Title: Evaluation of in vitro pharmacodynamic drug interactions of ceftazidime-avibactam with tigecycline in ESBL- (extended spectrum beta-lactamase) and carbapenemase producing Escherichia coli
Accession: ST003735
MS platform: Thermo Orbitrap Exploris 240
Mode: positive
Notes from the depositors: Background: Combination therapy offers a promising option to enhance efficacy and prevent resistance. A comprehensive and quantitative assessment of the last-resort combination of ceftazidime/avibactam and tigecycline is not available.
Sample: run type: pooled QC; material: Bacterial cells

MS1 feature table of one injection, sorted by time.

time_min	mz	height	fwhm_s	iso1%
6.67	383.2397	1.1e6	8	-
6.67	338.1682	1.1e6	11	18
6.67	661.3755	1.0e6	5	31
6.67	380.1787	9.8e5	5	-
6.67	313.1325	9.7e5	9	-
6.67	476.2236	9.1e5	6	-
6.67	354.1421	7.4e5	8	-
6.67	245.1242	6.8e5	13	-
6.67	516.3021	6.6e5	7	-
6.67	445.2651	5.8e5	6	-
6.67	643.3643	5.7e5	5	-
6.67	523.2753	5.1e5	6	-
6.67	84.0806	5.0e5	20	-
6.69	76.0940	2.9e6	9	-
6.69	156.0765	1.2e6	7	-
6.69	405.2239	5.3e5	6	-
6.69	316.1972	5.0e5	7	-
6.69	675.3912	4.9e5	8	-
6.70	318.2019	5.0e6	11	17
6.70	118.0889	2.7e6	7	-
6.70	118.1032	1.4e6	6	-
6.70	429.2703	1.3e6	6	40
6.70	118.0680	7.0e5	7	-
6.70	220.1330	5.8e5	11	-
6.72	553.3335	2.1e6	19	-
6.72	475.2214	1.0e6	6	-
6.72	600.3340	9.1e5	9	33
6.72	118.0905	8.4e5	6	-
6.72	118.0923	5.5e5	8	-
6.72	199.1268	5.4e5	13	-
6.73	344.1448	4.0e6	6	15
6.73	178.0860	1.4e6	6	-
6.73	366.1267	1.0e6	5	-
6.75	484.2871	2.7e6	7	34
6.75	459.2079	2.4e6	6	19
6.75	305.1127	9.7e5	6	-
6.75	483.1689	7.5e5	6	-
6.76	198.1235	4.5e6	11	-
6.76	181.0970	1.5e6	9	-
6.76	317.1896	1.1e6	30	-
6.76	186.1486	6.3e5	12	-
6.78	683.3710	6.1e5	12	47
6.79	260.1602	3.7e6	6	-
6.81	292.1652	5.5e6	7	15
6.81	375.2233	1.2e6	6	-
6.81	282.1421	1.2e6	5	-
6.81	171.1126	1.1e6	7	-
6.81	68.0493	7.5e5	7	-
6.81	228.4189	6.4e5	14	-
6.83	514.1711	4.5e6	4	-
6.83	330.2019	3.1e6	6	17
6.83	519.2528	3.1e6	7	25
6.83	399.1083	3.1e6	4	-
6.83	200.1140	3.0e6	6	-
6.83	535.2268	1.5e6	7	25
6.83	516.2177	1.1e6	4	-
6.83	249.1265	6.0e5	13	-
6.83	131.0813	5.5e5	12	-
6.84	117.0674	4.9e6	16	-
6.84	228.1452	4.9e6	6	-
6.84	461.2600	3.9e6	6	22
6.84	376.1897	1.6e6	7	-
6.84	296.1577	1.3e6	5	-
6.84	199.1438	1.1e6	6	-
6.84	483.2422	7.7e5	5	-
6.84	70.0569	7.3e5	11	-
6.84	211.1050	7.0e5	7	-
6.84	568.3078	6.5e5	8	-
6.84	312.1315	5.6e5	4	-
6.84	184.1329	5.0e5	16	-
6.86	286.2121	4.2e6	7	21
6.86	70.0635	1.5e6	9	-
6.86	381.1530	1.2e6	7	-
6.86	223.1075	1.1e6	6	-
6.86	412.1895	8.5e5	7	-
6.86	417.2338	8.0e5	7	-
6.86	71.0620	7.3e5	15	-
6.86	651.3699	7.0e5	4	-
6.86	633.3801	6.3e5	5	-
6.86	350.1737	5.2e5	14	-
6.87	142.0860	8.2e5	19	-
6.87	570.3239	7.6e5	6	-
6.89	365.1789	2.2e6	7	-
6.89	228.4165	1.2e6	14	-
6.89	677.3490	1.2e6	5	-
6.89	645.4171	8.3e5	5	-
6.89	303.1312	7.5e5	6	-
6.89	623.3385	7.5e5	6	-
6.89	574.3440	6.7e5	7	-
6.90	398.1682	4.9e6	6	17
6.90	741.3989	4.6e6	4	40
6.90	702.4019	3.6e6	5	43
6.90	213.1595	3.6e6	6	-
6.90	475.2755	3.3e6	6	19
6.90	185.1646	1.5e6	6	-
6.90	783.4112	9.7e5	4	-
6.90	182.0809	9.6e5	6	-
6.90	74.0784	9.5e5	13	-
6.90	555.3124	9.1e5	13	-
6.90	361.2092	7.7e5	6	-
